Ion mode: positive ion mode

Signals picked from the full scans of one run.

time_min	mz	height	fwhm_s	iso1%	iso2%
18.74	110.984	9.1e0	6	-	-
18.74	555.662	4.1e0	7	-	-
18.79	128.032	8.1e0	6	-	-
18.82	125.972	1.6e1	31	-	-
18.82	304.854	1.1e1	9	-	-
18.84	116.959	1.0e1	7	-	-
18.84	110.978	5.4e0	6	-	-
18.86	390.908	7.1e0	8	-	-
18.87	124.960	1.2e1	12	-	-
18.87	288.837	1.2e1	7	-	-
18.91	406.749	1.2e1	10	-	-
18.91	342.820	6.7e0	14	-	-
18.91	155.980	5.0e0	4	-	-
18.94	138.974	1.0e1	6	-	-
18.96	125.968	1.7e1	22	-	-
18.96	188.987	8.1e0	4	-	-
18.96	248.873	7.1e0	14	-	-
18.99	130.970	1.2e1	21	-	-
18.99	221.091	1.2e1	5	-	-
18.99	195.913	1.1e1	10	-	-
19.01	298.862	1.0e1	4	-	-
19.01	634.668	4.7e0	7	-	-
19.01	131.955	4.1e0	9	-	-
19.03	113.969	1.3e1	7	-	-
19.03	144.995	9.0e0	6	-	-
19.03	126.970	7.1e0	21	-	-
19.03	299.858	5.1e0	8	-	-
19.04	707.588	7.1e0	5	-	-
19.06	291.841	1.7e1	14	-	-
19.06	298.092	8.1e0	15	-	-
19.06	127.973	4.1e0	11	-	-
19.08	116.956	1.4e1	15	-	-
19.08	142.964	8.8e0	9	-	-
19.08	297.875	8.1e0	11	-	-
19.08	383.848	8.1e0	5	-	-
19.08	282.047	5.4e0	8	-	-
19.10	306.896	1.4e1	14	-	-
19.10	156.968	8.1e0	6	-	-
19.10	188.979	7.1e0	8	-	-
19.11	491.771	6.1e0	8	-	-
19.13	443.774	9.1e0	10	-	-
19.15	434.754	6.1e0	12	-	-
19.16	113.944	1.3e1	17	-	-
19.16	103.966	1.3e1	37	-	-
19.16	413.785	7.1e0	8	-	-
19.18	146.957	1.6e1	7	-	-
19.18	195.920	9.9e0	6	-	-
19.18	395.890	4.1e0	8	-	-
19.20	135.951	1.3e1	11	-	-
19.20	433.750	9.1e0	10	-	-
19.20	183.967	6.1e0	15	-	-
19.22	100.960	1.2e1	9	-	-
19.22	108.965	1.1e1	13	-	-
19.22	273.888	7.1e0	9	-	-
19.22	375.836	4.1e0	7	-	-
19.23	149.957	8.1e0	11	-	-
19.23	335.828	8.1e0	9	-	-
19.25	265.877	1.3e1	8	-	-
19.27	185.991	1.0e1	15	-	-
19.27	468.739	6.1e0	6	-	-
19.27	236.948	5.1e0	8	-	-
19.30	103.965	1.4e1	7	-	-
19.30	116.951	1.4e1	12	-	-
19.30	282.063	6.1e0	14	-	-
19.30	440.732	4.1e0	6	-	-
19.30	211.438	3.0e0	8	-	-
19.32	341.819	6.1e0	11	-	-
19.32	577.646	5.1e0	7	-	-
19.33	110.980	6.1e0	7	-	-
19.35	439.767	7.1e0	6	-	-
19.35	126.970	7.1e0	8	-	-
19.37	127.970	6.1e0	8	-	-
19.40	546.671	5.0e0	8	-	-
19.42	146.963	1.5e1	6	-	-
